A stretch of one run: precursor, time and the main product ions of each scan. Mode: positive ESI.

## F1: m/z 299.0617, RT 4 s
moz = np.array([73.0474, 89.9093, 91.0578, 218.0377, 218.0414, 218.0437, 218.0461, 218.0483, 268.9958, 269.9780, 270.9940, 283.0476, 285.0273, 299.0612])
rel_int = np.array([17.1, 13.1, 19.7, 85.6, 46.4, 35.6, 26.1, 17.6, 16.8, 13.9, 13.3, 18.6, 100.0, 13.2])

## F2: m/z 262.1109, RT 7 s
moz = np.array([73.0474, 91.0578, 221.0843, 224.2677, 239.0949])
rel_int = np.array([46.3, 50.9, 11.5, 4.9, 100.0])

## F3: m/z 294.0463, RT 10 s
moz = np.array([55.8904, 89.9148, 129.0212, 172.1049, 224.2723, 253.0197, 266.9988, 268.9782, 269.0146, 270.9941, 271.0302, 284.0256, 285.0096, 294.0462])
rel_int = np.array([3.5, 3.6, 3.4, 3.2, 8.2, 5.4, 6.4, 5.0, 100.0, 6.5, 28.7, 5.5, 36.5, 16.8])

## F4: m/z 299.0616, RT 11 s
moz = np.array([73.0474, 91.0579, 218.0334, 218.0370, 218.0399, 218.0423, 218.0446, 225.0429, 268.9783, 268.9957, 269.9780, 283.0478, 285.0273, 286.0092])
rel_int = np.array([17.3, 22.7, 18.4, 100.0, 24.0, 25.2, 20.9, 13.2, 13.2, 22.7, 32.4, 13.4, 67.0, 19.3])

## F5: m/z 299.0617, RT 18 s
moz = np.array([73.0474, 91.0579, 150.1133, 218.0367, 218.0404, 218.0427, 218.0450, 218.0472, 225.0431, 268.9960, 283.0479, 285.0271, 286.0089, 299.0621])
rel_int = np.array([25.7, 19.7, 10.8, 100.0, 41.3, 36.0, 27.9, 14.9, 17.2, 36.1, 17.3, 80.6, 13.7, 11.2])

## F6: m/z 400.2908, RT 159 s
moz = np.array([57.0706, 74.0971, 89.0602, 217.2234, 217.2273, 217.2298, 217.2322, 217.2345, 217.2367, 303.3253, 303.3307])
rel_int = np.array([8.7, 100.0, 3.2, 10.9, 15.9, 7.2, 5.8, 4.0, 3.5, 4.3, 3.6])

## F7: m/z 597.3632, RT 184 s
moz = np.array([57.0707, 74.0971, 89.0602, 222.7790, 222.7824, 222.7874, 303.3271, 371.2278, 444.3171])
rel_int = np.array([3.9, 100.0, 4.5, 4.2, 10.0, 3.1, 3.6, 7.0, 15.3])

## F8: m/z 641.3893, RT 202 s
moz = np.array([57.0706, 74.0971, 89.0603, 133.0862, 415.2539, 488.3427])
rel_int = np.array([4.3, 100.0, 4.5, 3.7, 12.9, 10.6])

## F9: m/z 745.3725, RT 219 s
moz = np.array([144.0809, 212.1281, 355.2014])
rel_int = np.array([30.4, 13.7, 100.0])

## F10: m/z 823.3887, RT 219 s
moz = np.array([144.0809, 212.1283, 216.7699, 216.7737, 216.7767, 216.7792, 216.7814, 216.7837, 303.3246, 303.3300, 355.2016, 504.8606, 797.5284, 800.1482])
rel_int = np.array([11.5, 8.2, 22.1, 100.0, 26.9, 25.3, 23.2, 19.7, 12.0, 31.1, 62.7, 7.2, 7.5, 8.4])

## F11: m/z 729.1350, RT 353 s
moz = np.array([140.0684, 168.8717, 193.7826, 216.7570, 216.7605, 216.7630, 216.7653, 216.7676, 303.3282, 307.3254, 371.8345, 451.2863, 622.2705, 673.2631])
rel_int = np.array([7.2, 6.7, 6.1, 100.0, 24.7, 22.7, 22.9, 21.7, 35.0, 5.8, 6.9, 6.2, 5.7, 6.1])

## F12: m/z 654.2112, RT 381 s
moz = np.array([207.0680, 220.0996, 221.1074, 222.1152, 248.0945, 287.0001, 299.0179, 301.0158, 302.0236, 303.0314, 329.0107, 344.0215, 346.0372, 426.0634])
rel_int = np.array([3.4, 7.5, 3.9, 9.5, 24.9, 4.2, 3.5, 90.0, 36.3, 16.2, 100.0, 22.8, 84.6, 14.8])

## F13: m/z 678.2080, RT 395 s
moz = np.array([138.0526, 224.2716, 224.2747, 251.1366, 303.1678, 326.9926, 331.1624, 360.1525, 370.0348, 374.1684, 376.1842, 538.1132, 635.1656, 678.2080])
rel_int = np.array([6.2, 3.5, 5.0, 5.6, 3.7, 7.0, 5.7, 3.7, 100.0, 5.7, 12.0, 6.2, 16.5, 10.2])

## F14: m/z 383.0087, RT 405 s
moz = np.array([56.9430, 142.9188, 218.0616, 218.0647, 218.0670, 218.0693, 303.3254, 303.3306, 313.9872, 340.0390, 341.9820, 355.9615, 359.9926, 383.0089])
rel_int = np.array([4.8, 4.8, 58.2, 9.7, 13.0, 11.3, 9.7, 12.5, 7.0, 5.1, 28.5, 36.6, 100.0, 9.9])

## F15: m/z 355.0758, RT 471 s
moz = np.array([69.0342, 144.0810, 165.0548, 166.0582, 217.0078, 224.2668, 224.2700, 270.0821, 272.0264, 285.0096, 287.0495, 303.3287, 323.0492, 355.0756])
rel_int = np.array([100.0, 5.2, 87.6, 4.7, 74.0, 8.4, 4.2, 4.0, 5.8, 4.1, 43.1, 5.0, 5.2, 6.1])

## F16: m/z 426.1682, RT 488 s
moz = np.array([57.0706, 74.0971, 255.0053, 255.0419, 335.0680, 353.0787])
rel_int = np.array([11.0, 100.0, 3.4, 53.2, 7.6, 13.0])

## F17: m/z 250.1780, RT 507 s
moz = np.array([90.9772, 127.8358, 162.9097, 185.9278, 203.8813, 203.9386, 205.0163, 208.9437, 221.0944, 221.0980, 221.1004, 226.9543, 229.0014, 250.1777])
rel_int = np.array([7.9, 7.8, 7.0, 13.5, 9.1, 46.4, 10.5, 18.4, 36.7, 13.1, 16.4, 59.4, 7.5, 100.0])

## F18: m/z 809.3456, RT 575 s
moz = np.array([174.0503, 294.1424, 363.1638, 405.2109, 427.1929, 474.2001, 474.2323, 496.2144, 513.2473, 541.2424, 584.2845, 630.2899, 741.3582, 763.3405])
rel_int = np.array([3.1, 7.7, 4.1, 13.9, 6.0, 8.8, 6.9, 3.1, 3.8, 5.3, 16.7, 13.4, 100.0, 5.5])

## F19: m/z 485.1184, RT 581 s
moz = np.array([57.0706, 74.0970, 75.1004, 90.9771, 112.9036, 117.0856, 170.0763, 183.8894, 266.3264, 303.3238, 303.3293, 395.6501, 417.1306, 461.4465])
rel_int = np.array([13.5, 100.0, 27.2, 19.1, 7.6, 6.8, 6.8, 6.9, 7.0, 11.4, 43.0, 7.0, 7.9, 7.3])

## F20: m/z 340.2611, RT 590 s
moz = np.array([57.0706, 74.0971, 98.9846, 155.0468, 224.2760])
rel_int = np.array([11.1, 100.0, 43.1, 5.1, 3.0])

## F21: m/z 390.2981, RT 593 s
moz = np.array([55.9232, 74.0970, 76.0084, 90.9771, 211.8656, 224.2729, 224.2763, 266.0478, 303.3276, 330.3060, 359.8318, 365.8718, 372.2869, 390.2978])
rel_int = np.array([2.1, 16.6, 1.9, 2.7, 2.3, 4.0, 3.1, 2.1, 4.2, 1.9, 1.9, 2.1, 2.0, 100.0])

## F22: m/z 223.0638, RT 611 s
moz = np.array([57.0706, 67.0549, 69.0705, 71.0862, 81.0704, 83.0861, 91.0579, 93.0704, 97.0652, 107.0858, 109.1015, 123.1171, 187.1484, 223.0638])
rel_int = np.array([66.3, 100.0, 56.2, 66.2, 79.3, 59.0, 47.3, 82.1, 54.2, 47.4, 85.5, 47.3, 52.7, 80.5])

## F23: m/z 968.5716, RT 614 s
moz = np.array([152.0683, 180.0632, 195.0629, 303.3282, 345.2035, 457.2558, 459.2717, 474.2826, 489.2821, 502.2774, 811.4969, 936.5444, 940.5751, 968.5703])
rel_int = np.array([14.1, 28.2, 44.6, 11.1, 52.5, 18.2, 12.9, 13.7, 72.7, 62.8, 28.8, 25.0, 14.9, 100.0])

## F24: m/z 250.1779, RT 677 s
moz = np.array([51.0783, 53.9750, 78.8809, 81.0705, 87.0473, 104.9144, 106.9982, 116.1263, 117.0867, 222.8353, 224.2750, 224.2780, 233.9634, 250.1777])
rel_int = np.array([2.7, 2.9, 2.6, 4.9, 3.3, 3.1, 2.9, 2.7, 2.7, 2.9, 5.5, 10.7, 3.0, 100.0])

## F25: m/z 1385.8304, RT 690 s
moz = np.array([461.2871, 479.2978, 501.3185, 581.3811, 657.3972, 675.4075, 693.4178])
rel_int = np.array([10.1, 8.4, 4.0, 3.5, 3.1, 39.4, 100.0])

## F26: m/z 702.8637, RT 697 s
moz = np.array([89.0602, 90.9772, 158.9642, 226.9515, 303.3282, 362.9262])
rel_int = np.array([4.2, 87.5, 63.7, 100.0, 5.0, 6.3])

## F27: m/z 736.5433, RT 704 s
moz = np.array([57.0706, 74.0971, 383.1407, 439.2034, 495.2660, 551.3286])
rel_int = np.array([11.2, 100.0, 3.8, 6.6, 10.2, 4.5])

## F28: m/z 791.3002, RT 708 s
moz = np.array([181.0838, 224.2832, 224.2866, 239.1253, 295.0451, 296.0530, 303.3271, 404.2411, 417.1183, 573.2331, 574.2411, 660.2781, 718.2833, 719.2904])
rel_int = np.array([10.0, 12.3, 9.9, 11.6, 11.2, 20.5, 10.9, 9.5, 12.8, 19.6, 100.0, 66.3, 8.9, 15.2])

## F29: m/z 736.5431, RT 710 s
moz = np.array([57.0706, 74.0971, 383.1407, 439.2033, 495.2660, 551.3286, 607.3912])
rel_int = np.array([12.7, 100.0, 4.8, 6.7, 10.1, 5.7, 3.4])

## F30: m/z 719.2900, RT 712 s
moz = np.array([181.0836, 295.0452, 296.0530, 417.1186, 446.1220, 475.1605, 504.1634, 547.1772, 573.2334, 574.2413, 633.2526, 659.2661, 660.2780, 719.2870])
rel_int = np.array([7.3, 15.5, 25.7, 12.4, 10.4, 8.0, 7.9, 6.5, 30.3, 100.0, 6.7, 34.2, 72.6, 37.5])

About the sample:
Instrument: Q Exactive HF
Preparation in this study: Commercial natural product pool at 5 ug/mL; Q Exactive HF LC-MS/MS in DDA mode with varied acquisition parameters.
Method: DDA, MS2 resolution 120K
Dose: 5 ug/mL
Material: commercial natural products pool
Dataset: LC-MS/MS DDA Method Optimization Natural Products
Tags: Natural compounds, Parameters, DDA
